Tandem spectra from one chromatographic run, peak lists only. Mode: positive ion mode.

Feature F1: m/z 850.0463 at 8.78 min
808.0016:100 675.9826:13 808.9959:12 807.8995:6 850.0489:6 245.9360:5 227.9290:4 246.9213:4 543.9517:4 451.9514:3 155.9828:3 299.9281:3 243.9396:3 431.9465:3

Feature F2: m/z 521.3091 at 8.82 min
521.3147:100 519.4016:20 519.2974:9 222.0248:8 131.0384:8 111.0836:7 207.0332:7 301.8676:7 165.0955:7 287.1333:7 189.0166:6 95.0502:6 109.1018:6 99.0423:6

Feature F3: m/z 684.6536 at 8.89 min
666.6424:100 264.2686:99 667.6404:60 684.6489:44 665.6212:40 282.2843:36 664.6119:30 283.2785:26 300.2841:26 171.0108:26 648.6346:24 252.2716:21 365.1569:19 262.2549:18

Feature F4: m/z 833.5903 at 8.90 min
264.2671:100 215.1453:82 186.1235:77 505.3380:69 447.2844:65 737.5016:64 175.1343:63 796.5533:56 621.4120:52 389.2523:51 679.4665:51 117.0920:50 795.5432:49 554.8749:48

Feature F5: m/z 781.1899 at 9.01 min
693.9908:100 781.1863:74 117.0895:28 108.0846:26 373.1006:22 225.0444:22 299.0676:19 286.0122:19 301.0592:19 355.0724:18 695.0004:17 356.0720:17 192.0031:16 99.0798:16

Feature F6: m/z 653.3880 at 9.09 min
653.3856:100 337.1035:79 651.5532:18 338.1026:10 137.0565:9 634.6436:7 337.2003:7 97.0639:7 341.1579:6 211.0968:6 118.0964:5 632.6387:5 109.0984:5 339.1417:5

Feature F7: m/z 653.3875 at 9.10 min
653.3841:100 337.1049:77 651.5452:16 634.6427:15 338.1098:13 650.4818:8 105.0689:8 264.2748:8 311.2927:7 309.2798:7 632.6486:6 170.0514:5 209.1291:5 123.0809:5

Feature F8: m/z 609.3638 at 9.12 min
609.3607:100 607.5278:15 606.5849:7 257.1281:6 311.2946:6 157.0899:5 319.1843:5 590.9996:5 259.2154:5 436.0352:5 554.3638:5 153.1249:5 405.9625:5 184.1058:5

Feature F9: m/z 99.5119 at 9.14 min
97.0087:100 88.0034:49 78.9983:28 89.0034:16 98.0082:12 97.0948:7

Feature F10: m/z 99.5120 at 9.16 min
97.0091:100 88.0050:45 98.0064:44 78.9984:18 83.9963:13 93.9993:6 89.0018:6 92.9501:5

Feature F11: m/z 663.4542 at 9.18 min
327.0767:100 439.2076:88 663.4594:75 607.3861:61 495.2640:60 383.1428:42 551.3334:41 631.1659:40 608.3942:26 496.2707:23 328.0833:22 278.2841:21 552.3298:20 440.2048:18

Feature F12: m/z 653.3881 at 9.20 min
653.3845:100 337.1069:53 651.5544:30 634.6480:11 338.1080:10 264.2670:10 174.9835:6 651.4682:6 633.6221:6 284.2934:6 313.2780:5 216.0636:5 282.2760:5 353.1543:5

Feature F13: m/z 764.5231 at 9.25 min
764.5229:100 108.0873:13 87.0434:12 467.3091:11 389.2741:10 438.2914:9 115.0762:8 81.0674:8 215.1453:8 117.0900:7 496.3360:7 722.0186:7 228.0576:7 175.1325:6

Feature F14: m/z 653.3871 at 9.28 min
653.3875:100 337.1051:50 651.5547:24 338.1119:17 284.2975:13 634.6486:9 632.6411:8 635.6424:6 157.1001:6 633.6273:6 303.3124:6 311.2896:6 308.2540:6 81.0686:5

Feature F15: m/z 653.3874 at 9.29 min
653.3860:100 337.1038:60 651.5607:20 264.2694:14 634.6534:12 284.2968:9 650.6506:6 266.2973:6 651.5137:6 229.0688:6 133.0996:6 633.6436:5 636.6187:5 635.6363:5

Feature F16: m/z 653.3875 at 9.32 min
653.3879:100 337.1075:52 338.1071:16 634.6578:14 651.5483:13 633.6288:12 284.2924:12 632.6366:11 650.6431:9 264.2676:9 635.6600:6 101.0954:6 636.6471:5 368.3905:5

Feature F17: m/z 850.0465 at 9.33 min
807.9997:100 809.0020:20 675.9847:13 245.9366:12 228.9105:8 850.0525:8 227.9247:7 175.9877:6 212.9137:5 248.9194:4 232.9250:4 182.9716:4 225.9283:4 451.9553:4

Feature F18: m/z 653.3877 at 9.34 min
653.3873:100 337.1051:59 651.5603:24 284.2946:15 634.6497:15 338.1050:12 632.6367:12 633.6247:11 650.6440:10 635.5892:8 108.0845:7 616.6033:6 81.0286:6 263.2316:6

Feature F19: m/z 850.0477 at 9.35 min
808.0022:100 245.9355:11 675.9817:11 809.0090:11 228.9085:7 563.9667:7 850.0475:7 227.9252:6 212.9141:6 246.9246:5 248.9191:4 243.9397:4 319.9343:3 299.9278:3

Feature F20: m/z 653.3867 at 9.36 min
653.3908:100 337.1050:60 651.5616:19 632.6320:18 284.2943:13 635.6427:12 650.6437:10 264.2774:10 633.6423:9 338.1104:8 636.6415:8 105.0728:6 651.6555:6 607.3743:6

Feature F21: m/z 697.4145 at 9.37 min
697.4141:100 695.5717:15 694.6194:5 361.2311:5 267.1749:4 299.1447:4 91.0557:4 147.1119:4 225.0445:4 260.2330:4 476.4271:4 124.0437:4 289.0855:3 173.1351:3

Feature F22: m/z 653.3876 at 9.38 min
653.3875:100 337.1054:53 338.1120:20 632.6386:20 651.5527:16 633.6344:15 634.6435:13 284.2967:12 636.6276:9 650.6334:9 175.1354:8 651.6517:6 264.2748:5 366.3706:5

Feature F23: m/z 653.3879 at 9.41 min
653.3889:100 337.1057:48 632.6370:18 634.6470:12 650.6597:9 284.2941:7 266.2868:6 651.5504:6 633.6394:6 135.1166:5 338.1091:5 254.2845:5 109.1055:5 95.0836:4

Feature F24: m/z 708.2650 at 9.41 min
365.1406:100 667.2421:64 669.2314:38 668.2462:34 237.0659:30 366.1416:26 455.3773:23 635.1724:22 652.2230:21 189.0481:20 651.2026:18 159.1172:18 95.0865:17 317.0284:16

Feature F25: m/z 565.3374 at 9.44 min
565.3352:100 310.3112:31 265.2672:25 282.2817:17 264.2672:15 544.5117:14 109.1021:11 247.2409:11 149.1336:10 311.3138:9 135.1184:9 150.1376:8 81.0681:8 563.2618:8

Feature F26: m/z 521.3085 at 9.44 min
521.3037:100 299.0605:17 225.0422:17 224.1147:12 175.1210:12 476.4106:12 109.1006:10 135.1183:10 422.7094:9 325.1310:9 228.8919:8 110.9886:8 264.9971:8 296.8643:8

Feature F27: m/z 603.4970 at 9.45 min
603.4965:100 321.2364:11 266.2831:8 179.0005:7 214.9831:5 186.1237:5 323.2546:5 197.0098:5 554.3776:4 149.0971:4 601.4822:4 319.1965:4 448.2989:4 181.0874:3

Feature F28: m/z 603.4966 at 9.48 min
603.4952:100 321.2415:11 601.4869:2 179.0040:2 600.5035:2 325.2220:2 340.3569:1 300.2669:1 323.2589:1 191.1140:1 563.4245:1 112.0490:1 322.2605:1 137.1101:1

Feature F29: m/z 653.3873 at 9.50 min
653.3866:100 337.1054:42 651.5612:19 284.2955:19 632.6331:14 635.6533:8 171.1161:8 650.6542:8 338.1068:8 158.0098:7 634.6561:7 651.6836:7 123.0439:6 266.2956:5

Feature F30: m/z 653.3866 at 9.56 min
653.3878:100 337.1018:30 632.6374:22 266.2887:12 633.6380:10 284.2906:10 651.5532:10 650.6660:8 650.6405:7 83.0849:7 237.2397:4 109.1023:4 339.1107:4 123.0471:4

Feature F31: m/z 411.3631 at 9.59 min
411.3659:100 95.0848:10 275.2750:10 147.1157:9 191.1756:9 135.1164:8 123.0818:8 161.0936:7 129.0700:7 81.0705:6 93.0672:5 109.1031:5 121.0651:5 163.1454:5

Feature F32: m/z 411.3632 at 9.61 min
411.3650:100 409.3889:11 97.0654:11 107.0839:9 93.0706:8 121.1010:8 81.0692:8 111.1183:8 275.2760:7 135.1170:7 123.0805:6 223.0898:6 189.1676:5 339.2957:5

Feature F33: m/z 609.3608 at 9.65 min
609.3596:100 108.0857:29 117.0925:25 175.1337:24 115.0744:18 87.0432:13 137.1065:10 266.2896:9 99.0780:9 607.5455:9 233.1727:6 97.0643:6 324.2866:6 140.0429:5

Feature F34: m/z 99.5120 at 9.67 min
88.0037:100 97.0093:68 78.9987:24 89.0024:20 76.9351:5

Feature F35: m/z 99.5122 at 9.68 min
97.0098:100 88.0042:20 98.0088:15 78.9992:11 79.9998:9 89.0024:6 97.9546:6 97.1351:6 83.9967:6 76.9308:4

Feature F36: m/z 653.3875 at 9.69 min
653.3897:100 337.1050:28 632.6420:10 651.5696:10 264.2716:10 633.6416:9 265.2749:9 634.6248:7 650.6261:5 339.1113:5 107.0845:5 266.2846:4 85.1018:4 126.0272:4

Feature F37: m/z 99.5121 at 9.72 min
97.0086:100 88.0037:51 79.0006:40 89.0015:40 98.0058:39 84.9443:5

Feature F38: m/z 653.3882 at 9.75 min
653.3876:100 337.1023:27 632.6337:13 338.1086:12 264.2684:7 266.2764:6 265.2736:6 109.1001:5 633.6428:4 651.3259:4 108.0869:4 302.3008:3 650.6441:3 161.1309:3

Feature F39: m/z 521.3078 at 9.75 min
521.3103:100 223.0667:10 389.2416:8 223.0905:7 260.0712:7 299.0635:7 359.0191:7 519.4744:7 133.9758:7 176.0069:7 130.0754:6 315.1452:6 91.0527:6 149.0441:6

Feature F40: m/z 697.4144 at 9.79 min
697.4146:100 695.5921:11 239.1295:4 127.1162:4 331.1673:4 361.2323:3 694.5961:3 333.2446:3 141.0571:3 422.1491:3 82.0711:3 187.0400:3 350.8323:3 401.2520:3

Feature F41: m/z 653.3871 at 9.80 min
653.3864:100 337.1030:36 632.6392:9 634.6454:6 338.1064:5 651.5424:5 339.1154:5 633.6426:5 651.4370:4 284.2881:4 265.2701:4 651.6508:4 133.0987:3 81.0295:3

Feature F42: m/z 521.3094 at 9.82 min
521.3064:100 264.2693:99 265.2732:16 252.2712:11 299.0708:10 282.2746:9 281.0542:7 490.8202:6 226.0428:6 247.2467:6 300.0602:5 267.2654:5 168.0752:5 160.0987:4

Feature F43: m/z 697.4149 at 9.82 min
697.4170:100 695.5887:10 184.0723:8 645.3655:6 151.0721:5 191.1378:5 646.3673:5 143.0834:5 257.1453:5 694.5856:5 409.2740:4 263.2485:4 311.2958:4 111.0828:4

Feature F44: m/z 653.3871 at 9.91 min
653.3859:100 337.1026:41 338.1128:7 157.1237:5 634.6570:5 299.2596:4 264.2707:4 614.6147:3 506.3559:3 265.2764:3 447.2930:3 651.4501:3 81.0730:3 186.1161:3

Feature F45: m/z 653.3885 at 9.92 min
653.3882:100 337.1055:35 338.1090:16 166.1256:4 651.5381:4 123.1186:4 193.0872:4 649.4368:4 155.0708:3 633.6525:3 264.2727:3 650.5813:3 651.6628:3 117.0872:3

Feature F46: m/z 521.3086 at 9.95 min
521.3082:100 264.2679:19 183.0632:17 271.1177:16 225.0422:15 149.0524:13 209.0130:11 271.1571:11 281.0610:11 91.0484:10 391.1658:9 132.0172:9 337.0657:9 194.1064:8

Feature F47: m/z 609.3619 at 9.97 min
609.3646:100 607.5078:6 591.6045:6 365.1329:5 85.1025:5 123.0816:5 239.1621:4 264.2697:4 123.1161:4 396.3611:4 334.8858:4 278.9730:4 332.8311:4 101.0710:4

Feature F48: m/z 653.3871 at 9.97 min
653.3876:100 337.1058:45 338.1071:13 264.2704:9 651.6923:8 651.5573:6 303.2298:5 563.3724:5 186.1308:4 409.3658:4 366.7053:4 159.1165:4 166.1259:4 618.0218:4

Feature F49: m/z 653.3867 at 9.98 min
653.3900:100 337.1035:58 338.1073:19 651.5489:10 651.6960:8 339.1169:7 121.0994:5 651.4603:5 186.1268:5 448.2981:5 632.6416:5 265.2746:5 332.8892:4 189.0982:4

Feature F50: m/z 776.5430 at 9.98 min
693.9893:100 467.3091:71 186.1225:70 496.8326:67 554.3737:67 438.2858:65 447.2903:57 380.7434:55 380.2473:54 81.0322:54 117.0916:53 583.3860:52 467.8031:52 87.0433:51

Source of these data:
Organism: Homo sapiens
Instrument: maXis
Material: stool
Clinical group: vaginal birth
Treatment: antibiotic use within <1 week
Extract: 90% EtOH
Data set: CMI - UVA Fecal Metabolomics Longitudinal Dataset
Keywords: CMI, GNPS, Fecal, Metabolomics
Accession: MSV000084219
